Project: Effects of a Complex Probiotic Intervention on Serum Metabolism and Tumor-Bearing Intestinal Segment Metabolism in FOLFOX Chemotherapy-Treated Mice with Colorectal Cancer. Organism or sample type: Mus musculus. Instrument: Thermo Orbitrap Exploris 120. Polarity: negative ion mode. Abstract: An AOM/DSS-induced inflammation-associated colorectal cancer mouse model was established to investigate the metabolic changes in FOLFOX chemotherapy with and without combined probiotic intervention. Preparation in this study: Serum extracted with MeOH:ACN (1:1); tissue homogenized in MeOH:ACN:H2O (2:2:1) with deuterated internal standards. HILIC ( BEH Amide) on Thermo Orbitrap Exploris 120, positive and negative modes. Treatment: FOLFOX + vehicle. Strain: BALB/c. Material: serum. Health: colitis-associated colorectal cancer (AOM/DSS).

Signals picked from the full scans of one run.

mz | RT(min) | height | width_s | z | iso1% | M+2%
516.950 | 3.44 | 4.3e5 | 6 | - | - | -
434.947 | 3.44 | 3.6e5 | 5 | - | - | -
112.985 | 3.44 | 2.1e5 | 5 | - | - | -
556.942 | 3.44 | 1.8e5 | 5 | - | - | -
630.929 | 3.44 | 1.3e5 | 7 | - | - | -
716.897 | 3.44 | 1.3e5 | 5 | - | - | -
589.928 | 3.44 | 1.2e5 | 6 | - | - | -
194.905 | 3.44 | 1.2e5 | 18 | - | - | -
798.900 | 3.44 | 1.1e5 | 4 | - | - | -
72.993 | 3.44 | 9.7e4 | 3 | - | - | -
736.893 | 3.44 | 9.7e4 | 4 | - | - | -
125.900 | 3.44 | 9.4e4 | 7 | - | - | -
675.895 | 3.44 | 8.8e4 | 6 | - | - | -
132.868 | 3.44 | 8.5e4 | 5 | - | - | -
581.912 | 3.44 | 8.4e4 | 6 | - | - | -
220.118 | 3.45 | 1.1e6 | 3 | - | - | -
286.973 | 3.45 | 5.3e5 | 6 | - | - | -
146.082 | 3.45 | 4.8e5 | 3 | - | - | -
204.970 | 3.45 | 3.7e5 | 7 | - | - | -
352.944 | 3.45 | 2.8e5 | 5 | - | - | -
622.914 | 3.45 | 2.6e5 | 7 | - | - | -
201.025 | 3.45 | 2.1e5 | 13 | 1 | 16 | 20
183.027 | 3.45 | 2.0e5 | 2 | - | - | -
474.940 | 3.45 | 1.9e5 | 5 | 1 | 17 | -
347.033 | 3.45 | 1.8e5 | 2 | - | - | -
302.121 | 3.45 | 1.6e5 | 2 | - | - | -
728.877 | 3.45 | 1.5e5 | 6 | - | - | -
663.916 | 3.45 | 1.5e5 | 6 | - | - | -
270.941 | 3.45 | 1.3e5 | 6 | - | - | -
540.911 | 3.45 | 1.1e5 | 5 | - | - | -
769.879 | 3.45 | 1.1e5 | 4 | - | - | -
536.946 | 3.45 | 1.1e5 | 4 | - | - | -
528.931 | 3.45 | 1.0e5 | 4 | - | - | -
601.908 | 3.45 | 9.7e4 | 4 | - | - | -
662.906 | 3.45 | 9.7e4 | 4 | - | - | -
560.908 | 3.45 | 8.2e4 | 3 | - | - | -
290.087 | 3.45 | 7.5e4 | 3 | - | - | -
139.037 | 3.45 | 7.0e4 | 2 | - | - | -
687.876 | 3.45 | 6.7e4 | 4 | - | - | -
781.860 | 3.45 | 6.2e4 | 5 | - | - | -
344.957 | 3.45 | 6.2e4 | 6 | - | - | -
580.904 | 3.45 | 5.9e4 | 4 | - | - | -
707.872 | 3.45 | 5.8e4 | 5 | - | - | -
269.211 | 3.45 | 5.4e4 | 23 | - | - | -
254.220 | 3.45 | 4.8e4 | 7 | - | - | -
613.891 | 3.45 | 4.7e4 | 3 | - | - | -
666.872 | 3.45 | 4.1e4 | 4 | - | - | -
171.102 | 3.45 | 4.1e4 | 21 | - | - | -
642.910 | 3.47 | 1.2e5 | 6 | - | - | -
392.937 | 3.47 | 1.0e5 | 4 | - | - | -
182.988 | 3.47 | 9.5e4 | 8 | - | - | -
148.970 | 3.47 | 7.3e4 | 18 | - | - | -
227.201 | 3.47 | 7.2e4 | 12 | - | - | -
634.894 | 3.47 | 6.9e4 | 5 | - | - | -
164.977 | 3.47 | 5.2e4 | 5 | - | - | -
789.876 | 3.47 | 4.8e4 | 4 | - | - | -
285.270 | 3.47 | 4.0e4 | 9 | - | - | -
507.925 | 3.47 | 3.9e4 | 3 | - | - | -
217.002 | 3.48 | 6.3e5 | 27 | - | - | -
171.066 | 3.48 | 2.9e5 | 2 | - | - | -
156.990 | 3.48 | 2.2e5 | 14 | - | - | -
123.902 | 3.48 | 1.5e5 | 11 | - | - | -
724.914 | 3.48 | 8.7e4 | 6 | - | - | -
310.934 | 3.48 | 6.9e4 | 6 | - | - | -
127.076 | 3.48 | 6.4e4 | 3 | - | - | -
793.841 | 3.48 | 4.8e4 | 4 | - | - | -
940.807 | 3.48 | 4.7e4 | 3 | - | - | -
376.906 | 3.48 | 3.7e4 | 3 | - | - | -
217.107 | 3.49 | 2.7e5 | 2 | - | - | -
131.035 | 3.49 | 1.5e5 | 5 | - | - | -
216.087 | 3.49 | 1.1e5 | 2 | - | - | -
695.893 | 3.49 | 7.8e4 | 5 | - | - | -
834.843 | 3.49 | 5.0e4 | 5 | - | - | -
654.891 | 3.49 | 5.0e4 | 5 | - | - | -
262.954 | 3.49 | 5.0e4 | 10 | - | - | -
286.059 | 3.51 | 1.9e6 | 3 | 1 | 9 | -
368.062 | 3.51 | 4.1e5 | 3 | - | - | -
239.076 | 3.51 | 3.6e5 | 3 | - | - | -
179.055 | 3.51 | 3.0e5 | 4 | - | - | -
450.065 | 3.51 | 1.4e5 | 4 | - | - | -
166.017 | 3.51 | 8.3e4 | 4 | - | - | -
173.081 | 3.52 | 1.9e5 | 3 | - | - | -
173.092 | 3.52 | 8.1e4 | 5 | - | - | -
259.129 | 3.52 | 5.6e4 | 6 | - | - | -
341.108 | 3.54 | 6.7e5 | 3 | - | - | -
121.029 | 3.54 | 3.3e5 | 3 | 1 | 11 | -
404.103 | 3.54 | 3.0e5 | 3 | - | - | -
401.129 | 3.54 | 1.9e5 | 3 | - | - | -
290.019 | 3.55 | 1.6e6 | 2 | - | - | -
165.005 | 3.55 | 8.1e5 | 3 | - | - | -
312.001 | 3.55 | 7.6e5 | 2 | - | - | -
99.006 | 3.55 | 6.7e5 | 5 | - | - | -
249.996 | 3.55 | 3.0e5 | 4 | - | - | -
193.036 | 3.55 | 1.0e5 | 3 | - | - | -
393.083 | 3.55 | 7.4e4 | 5 | - | - | -
146.958 | 3.55 | 3.9e4 | 14 | - | - | -
232.082 | 3.56 | 7.2e4 | 3 | - | - | -
267.071 | 3.58 | 1.8e5 | 2 | - | - | -
200.053 | 3.58 | 7.3e4 | 12 | - | - | -
215.092 | 3.58 | 7.1e4 | 4 | - | - | -
